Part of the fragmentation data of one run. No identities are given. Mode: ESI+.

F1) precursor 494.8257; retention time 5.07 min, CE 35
261.1358 9
274.9945 17
287.2427 12
305.1904 9
319.3193 25
363.0690 19
375.2966 8
393.3042 22
405.7089 8
407.2282 51
421.9759 11
436.3163 11
437.3851 100
438.7808 10
448.2997 15
449.2199 19
450.3233 14
451.3022 62
464.3050 13
465.1876 16
472.0455 21
473.0407 13
474.1322 9
476.3311 28
477.4216 31
479.5875 13
480.5726 18
485.5694 14

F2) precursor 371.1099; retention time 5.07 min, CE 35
132.9801 100
176.9649 72
190.1131 9
221.0516 20
239.0840 17
265.0665 16
283.1299 25
309.8897 8
311.0228 13
313.8885 10
325.2913 13
326.3228 13
327.1247 37
327.9812 16
329.4024 8
340.7365 19
341.7041 20
347.0865 12
348.3652 14
350.0163 18
352.2491 52
353.2664 44
354.4185 9
355.2661 22
358.0685 11
361.7030 28
362.4263 17
364.7088 7

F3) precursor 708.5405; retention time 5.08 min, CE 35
249.0345 24
310.0814 28
382.7015 21
436.5090 22
489.8785 45
567.2216 26
581.4139 23
605.8409 36
610.2464 21
615.8577 31
662.0855 26
663.2349 100
665.2180 27
668.4970 23
670.4702 46
676.2761 39
677.0145 41
685.3262 76
686.2497 46
687.5238 47
688.5049 28
690.2003 47
691.4654 35
692.1046 34
693.5757 37
696.1509 75
699.9294 25
706.0471 24

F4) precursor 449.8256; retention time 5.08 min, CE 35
283.0629 16
301.2846 20
347.2274 14
353.1472 17
359.2134 48
360.2428 19
382.9789 16
389.3528 100
390.3793 14
391.2838 12
403.2844 62
404.8767 40
407.1057 18
407.8921 15
408.9605 13
410.1420 18
416.0908 13
419.1149 100
420.1369 31
427.7977 30
429.0096 15
431.3883 43
432.3448 58
434.6944 70
435.8248 26
438.0216 16
440.8026 29
443.5067 16

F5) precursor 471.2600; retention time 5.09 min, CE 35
181.0220 12
218.0141 14
245.7767 8
268.7940 27
289.3054 10
324.1365 12
407.2628 8
408.2336 32
409.6713 23
412.6808 11
424.9887 29
428.6841 16
429.8321 45
430.5135 15
432.3993 9
434.6744 9
439.6925 13
441.1998 36
442.9332 33
448.4026 8
452.3220 100
453.1386 45
453.8864 13
454.9271 9
457.1365 42
458.7237 13
460.8179 16
461.7269 29

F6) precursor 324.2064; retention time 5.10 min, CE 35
212.1154 3
268.1387 100

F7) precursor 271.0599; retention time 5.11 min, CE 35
91.1037 5
119.0890 13
121.1451 11
129.0572 4
144.9572 13
152.9095 100
154.1453 7
155.0850 7
163.1920 7
165.0906 4
166.8142 4
172.1514 7
181.0021 5
182.9657 6
201.1196 5
203.1280 16
211.1241 21
215.1682 11
225.1402 45
227.0040 5
229.1157 50
229.9707 72
234.9613 6
243.1690 38
252.2125 14
253.0805 63
254.1041 9
262.1322 8

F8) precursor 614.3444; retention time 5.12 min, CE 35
211.0058 21
246.2245 22
301.2617 42
311.2755 27
337.2288 34
344.8586 18
373.1608 70
405.4673 42
433.1008 17
483.4974 24
484.2184 46
500.9664 34
536.9284 39
552.5931 37
557.4967 36
566.2108 49
567.7735 96
568.6135 46
584.1215 50
590.7375 75
591.4704 28
592.9062 71
595.5811 84
596.8078 72
597.4653 43
602.0244 100
605.5873 25
608.8647 55

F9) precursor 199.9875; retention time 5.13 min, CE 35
158.8681 100
176.7295 1
182.0016 1

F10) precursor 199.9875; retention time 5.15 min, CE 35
158.8484 100
182.0342 1

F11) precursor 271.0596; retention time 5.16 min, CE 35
85.0721 7
119.9603 5
127.0361 3
130.1542 3
145.0239 5
153.0427 100
165.0733 4
171.2221 7
173.1677 9
175.1814 11
185.1356 19
187.0527 4
197.0941 4
198.9669 3
201.2080 8
203.1126 36
211.0463 7
212.0360 2
213.1187 3
214.9371 6
216.1683 4
225.0882 33
229.2777 60
230.0927 52
237.2730 5
240.3038 4
243.1867 29
253.1858 63

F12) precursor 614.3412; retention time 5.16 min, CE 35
315.0537 3
405.7772 16
423.2255 8
435.8251 6
437.9503 9
485.4546 4
508.1793 4
513.4286 5
524.5062 5
533.7015 10
543.0816 4
557.3959 5
568.1210 11
569.6396 12
572.0004 4
577.6534 12
582.7606 22
584.3323 12
586.6696 10
589.1944 14
595.7604 100
596.7068 23
604.2531 26
611.0490 10
611.8500 24

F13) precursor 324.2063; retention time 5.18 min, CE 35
212.1317 3
268.1789 100

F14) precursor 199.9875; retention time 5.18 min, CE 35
158.8650 100
176.9001 1
182.0627 2

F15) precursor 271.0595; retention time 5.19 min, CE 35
119.0069 14
121.0280 6
133.0831 7
135.0020 6
144.8787 23
153.0734 100
154.0428 9
163.0982 5
169.0266 5
170.1366 8
171.1099 5
177.1676 7
201.1867 7
202.8897 11
209.1556 7
211.2079 13
212.1970 6
215.1644 20
225.0096 49
229.0208 51
230.0091 50
241.0282 6
242.1160 7
243.1375 22
247.9830 13
250.8668 6
253.1774 81
256.1253 6

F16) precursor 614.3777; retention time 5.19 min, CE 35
233.1039 20
287.2642 40
309.1852 25
337.0934 45
368.7418 36
402.3823 26
442.2941 46
452.3732 12
477.4691 14
509.4576 66
522.4087 17
532.9750 15
539.7593 30
550.8962 39
554.8953 44
556.4569 15
557.3217 15
568.0453 46
569.6582 32
573.2282 35
578.2211 24
579.3553 100
584.5724 28
587.5778 42
591.7529 58
595.6565 48
597.5251 21
599.5292 28

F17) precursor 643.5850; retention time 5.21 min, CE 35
434.9971 22
523.4453 25
555.8645 12
558.6155 39
566.3304 22
581.6559 27
588.9775 70
598.0640 59
607.6972 59
610.9013 25
612.9973 100
625.6418 47
626.2626 12
632.3222 68

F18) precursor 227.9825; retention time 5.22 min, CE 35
184.1266 2
186.9407 100
200.1705 1
205.0609 1
210.0796 6
211.1640 1

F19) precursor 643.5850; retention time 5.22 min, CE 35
335.8240 10
519.6252 20
521.3144 34
523.0001 20
530.0159 11
555.4163 28
559.8459 6
585.6299 16
590.4744 16
593.4844 37
597.5677 29
598.2299 53
600.2393 8
602.0873 29
613.3771 21
614.8787 45
616.8860 8
620.0564 5
620.6765 74
622.5361 16
623.4241 100
625.9396 53
626.7275 13
627.5356 18
631.9431 24

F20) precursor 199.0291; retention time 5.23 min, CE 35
67.0164 3
68.9779 8
72.0562 4
78.9959 4
80.9035 11
83.0447 17
85.0641 2
86.0427 4
93.0898 7
95.0713 9
97.1268 14
100.0517 7
106.9794 9
109.1030 2
111.1053 14
114.0715 4
121.0883 9
122.1263 2
123.9139 2
125.0822 4
128.0772 4
135.0071 3
139.1134 2
157.9055 100
163.1078 3
171.1241 4
180.1751 5
181.1488 9

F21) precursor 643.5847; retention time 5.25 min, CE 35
190.0183 55
233.1543 24
270.7247 53
335.2646 22
362.2441 50
427.3552 100
433.2056 17
457.7401 19
467.7900 90
477.5062 25
510.1340 53
557.4244 16
560.6055 22
597.7169 75
602.0281 22
608.3964 27
615.0784 64
626.4745 69
631.6636 26
634.8709 30

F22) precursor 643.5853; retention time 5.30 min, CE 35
270.9038 59
301.3265 29
334.7126 23
395.4035 9
487.2095 14
512.2382 12
523.3336 61
553.6150 10
565.0318 7
580.9348 5
584.7283 85
599.1585 4
602.0038 21
608.5266 21
614.9616 4
626.1029 100
632.3698 22
635.4822 17
636.3922 33
640.9339 14

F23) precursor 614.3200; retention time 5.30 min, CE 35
277.8974 37
346.7227 13
361.3655 15
363.2132 9
383.8658 27
415.1135 33
415.8663 12
480.3911 10
501.6745 9
509.1808 11
543.6215 13
553.8950 13
554.8342 40
555.9014 9
557.0325 20
558.7675 27
568.4240 41
569.5645 37
572.6375 38
578.5307 39
579.9023 9
585.5565 19
593.8270 68
595.3753 35
596.1482 100
597.0220 41
604.0939 41
605.0403 37

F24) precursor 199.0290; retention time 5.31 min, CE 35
67.0188 3
69.0296 7
70.9745 2
79.0358 5
81.0575 9
82.0443 2
83.0246 14
84.0459 2
84.9725 2
85.9570 3
93.0143 8
95.0006 8
96.9832 15
100.0836 7
106.9462 10
109.1466 2
111.0772 9
113.9823 6
120.9969 8
125.0406 4
128.0413 5
135.1392 2
142.1299 2
157.9529 100
163.0856 3
171.0867 4
180.1108 4
180.9977 7

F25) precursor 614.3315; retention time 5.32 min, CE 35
227.0166 4
237.2385 32
455.4064 8
463.8030 21
499.5170 9
516.4587 29
521.6006 18
532.7066 32
546.9365 6
554.9195 7
561.1096 29
569.0507 12
581.6197 24
586.9775 18
594.7576 27
595.6861 46
596.6506 100

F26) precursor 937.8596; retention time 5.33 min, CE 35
314.9117 9
417.3998 37
901.4367 64
906.8700 11
912.8136 100
919.4431 24
934.0789 90

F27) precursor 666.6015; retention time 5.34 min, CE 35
231.0573 13
263.2181 33
445.1380 32
499.9266 48
533.5195 12
554.8272 31
588.2058 28
606.5328 10
610.4742 78
619.6216 22
620.8453 58
622.9324 58
630.5087 9
632.8276 19
643.7519 40
644.5286 100
646.4756 93
648.3348 72
658.1955 16

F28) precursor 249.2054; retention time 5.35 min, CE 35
100.9668 11
114.9302 33
116.9833 15
133.1690 2
147.0283 2
163.8053 3
164.9312 2
167.0689 2
173.0401 100
174.0155 3
174.9890 19
176.8374 3
187.0421 2
189.1601 4
191.2348 5
193.0944 8
203.1220 33
204.9503 5
206.8711 5
207.9450 19
209.0448 7
211.2228 2
213.1334 2
221.0302 15
227.0058 4
231.1143 56
232.2912 2
234.0806 2

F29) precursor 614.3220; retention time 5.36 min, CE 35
232.8334 17
255.1896 7
376.3604 8
389.3876 10
411.3273 34
437.1211 26
457.3197 41
486.7851 18
489.3401 24
521.3943 43
532.2542 32
535.3719 11
543.6320 8
551.5973 15
558.8737 27
567.4385 31
569.0955 7
571.0655 16
572.8720 67
579.3394 22
584.3470 60
585.3785 100
595.6197 60
596.9249 32
599.8335 36
600.4747 66
605.4236 37
610.0318 40

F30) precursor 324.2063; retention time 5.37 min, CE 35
212.1890 3
213.1468 2
268.2013 54
269.1818 100
284.0182 2
307.0807 4
309.3575 1
310.1699 1

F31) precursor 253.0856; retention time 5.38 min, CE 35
103.0300 7
123.1124 7
126.8464 9
128.9935 14
133.0539 4
142.9241 4
148.9280 6
150.9803 95
152.0103 6
164.0418 6
165.0475 4
166.1970 5
168.9494 4
175.0331 10
177.1168 10
179.0257 6
189.1673 9
193.0260 11
197.1436 25
207.0469 8
209.0931 5
212.0614 42
217.0782 21
225.2661 35
234.9976 100
236.0535 4
238.1050 12
238.9666 8

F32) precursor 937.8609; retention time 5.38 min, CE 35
358.2981 100
417.3919 23
435.0840 29
685.7476 65
725.5939 44
754.4818 70
867.4195 33
912.4064 56

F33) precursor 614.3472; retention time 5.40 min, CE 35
257.2150 13
337.2531 22
350.7769 28
411.4426 16
414.8569 33
415.7851 21
417.4290 7
533.3289 50
553.1888 37
558.0698 24
566.6766 6
568.5092 39
579.7778 62
582.9686 69
586.9946 34
587.6927 54
595.8659 100
597.3911 18
598.0795 54
601.0142 40
604.9230 62
605.7285 35
609.6512 44

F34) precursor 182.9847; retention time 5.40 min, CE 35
141.8743 100
146.9913 4
164.9658 9

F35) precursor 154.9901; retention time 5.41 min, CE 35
113.8587 100
136.8659 1

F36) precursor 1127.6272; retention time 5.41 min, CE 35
1065.3921 12
1092.1207 13
1118.6083 78
1124.0540 100

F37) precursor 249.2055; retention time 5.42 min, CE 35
114.9751 23
116.9388 9
121.0363 1
133.0425 3
144.0378 4
158.9843 3
161.0296 3
165.0955 3
171.0299 3
172.9681 100
175.0428 15
176.9469 4
180.9974 1
189.1232 4
191.0664 2
193.1109 10
203.0020 20
205.0202 4
207.0003 10
207.9465 15
208.9334 8
219.1724 3
221.2427 3
225.8823 3
229.2387 1
231.1602 39
232.0691 2
235.2871 1

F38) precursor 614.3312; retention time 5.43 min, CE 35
264.1033 9
264.9970 11
339.4023 38
355.0771 14
357.1089 23
393.4404 8
401.3387 53
434.1792 9
456.1753 11
475.5525 67
503.7054 10
508.8644 12
509.4742 31
514.0893 23
521.5137 100
527.3069 45
556.4833 14
566.9672 29
568.0759 29
571.1448 27
572.6877 37
577.1270 19
578.8333 43
588.7704 44
593.8815 33
595.7580 91
596.8647 40
609.1628 42

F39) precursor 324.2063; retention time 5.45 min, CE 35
212.0224 3
213.1824 3
268.1472 59
269.2509 100
279.0970 1
283.7226 2
306.9715 4
310.1844 1

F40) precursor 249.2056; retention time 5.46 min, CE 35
96.9618 3
101.0473 8
115.0418 37
115.9608 3
116.9871 18
133.0332 2
139.1754 3
148.9549 2
158.9764 6
173.1952 100
175.0030 17
176.9165 3
178.1823 2
178.9104 2
185.1542 2
189.0639 11
191.0132 2
192.9687 6
203.0651 30
205.0335 4
207.0152 6
207.9844 19
208.9454 8
213.1750 5
220.9604 10
225.9772 3
226.9999 2
231.0509 47

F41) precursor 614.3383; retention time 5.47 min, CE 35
175.0936 27
286.0284 18
333.3761 27
423.4257 18
434.3536 11
509.5867 26
525.4265 14
567.7477 43
568.6455 8
572.8569 100
577.8290 6
583.6224 23
585.4092 21
586.6526 47
590.2825 78
591.0972 25
593.6204 15
595.5098 44
596.3207 76
597.2026 20

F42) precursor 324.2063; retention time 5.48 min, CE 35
212.0546 3
213.0838 2
268.1823 73
269.2533 100
283.2193 1
283.9166 2
306.9984 4
309.7416 1

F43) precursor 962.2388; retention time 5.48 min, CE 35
848.6102 90
855.7174 48
882.7059 64
887.9241 68
915.7330 100

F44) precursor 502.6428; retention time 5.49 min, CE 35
239.9898 13
271.1201 4
279.9557 10
358.1665 14
367.1898 4
373.1501 3
385.1641 5
395.8731 10
428.3592 5
429.1957 13
431.3492 9
443.4531 10
445.5006 12
454.7969 7
456.1320 5
460.9079 29
472.6754 30
474.4781 35
478.7723 10
481.7517 42
483.9334 19
485.2380 100

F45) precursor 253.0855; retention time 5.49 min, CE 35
108.9673 4
123.0219 4
129.0034 10
131.1614 5
151.0795 55
157.0109 4
175.0016 10
177.0459 7
179.0818 6
187.0333 5
195.0167 8
197.0531 24
199.1861 5
207.1977 13
208.8281 10
210.1530 4
210.9893 9
211.9349 42
217.1687 10
222.8058 4
224.2497 5
225.1742 30
232.2840 8
234.9946 100
238.0318 11
239.2420 6
240.9375 6
244.9026 4

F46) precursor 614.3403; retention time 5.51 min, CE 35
235.1392 17
241.0607 23
352.7092 31
427.6664 32
463.1418 38
466.1523 17
484.3101 62
505.9813 100
522.8834 34
529.7737 50
533.2883 13
539.7801 86
542.9384 14
552.7083 37
568.1271 26
573.9656 50
587.0201 9
595.5851 77

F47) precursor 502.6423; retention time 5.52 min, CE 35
238.8535 38
244.2933 8
370.9043 34
404.8015 7
414.0456 7
443.2947 7
456.4026 54
459.9001 16
462.3103 4
466.9401 34
474.6654 56
478.9444 34
482.3005 38
483.9776 37
485.0893 100
486.0203 13

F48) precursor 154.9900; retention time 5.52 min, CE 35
113.8666 100

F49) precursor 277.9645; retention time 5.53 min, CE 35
81.0130 1
113.9302 2
133.8486 2
138.1606 2
147.0050 1
151.8652 1
158.1789 2
161.1140 5
163.0024 1
166.9771 1
172.8952 2
177.1736 3
183.0242 1
203.0375 2
218.9483 3
222.1229 6
231.1617 8
232.0757 6
233.2130 1
234.2573 4
235.1662 100
237.0861 40
247.2292 2
249.0225 8
250.0243 3
255.1129 3
259.1340 14
260.1238 35

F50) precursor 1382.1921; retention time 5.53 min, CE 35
1382.3108 100

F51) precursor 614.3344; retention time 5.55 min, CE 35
302.1391 36
309.1147 35
335.3943 23
413.4157 16
515.7536 26
526.2690 26
529.2308 27
539.4124 20
567.3243 29
567.9459 16
571.0657 8
572.7237 35
579.5574 100
590.4902 39
593.2075 27
595.7337 87
596.8579 30
605.0102 40
609.7078 47

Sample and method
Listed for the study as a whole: Petroselinum crispum, blank sample
MS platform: LTQ-FT (Thermo Fisher Scientific)
Run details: organism: Petroselinum crispum; cultivar: Paramount; treatment: cultivation shelf grown; tissue: shoot
Study: LC-MS analysis of parsley
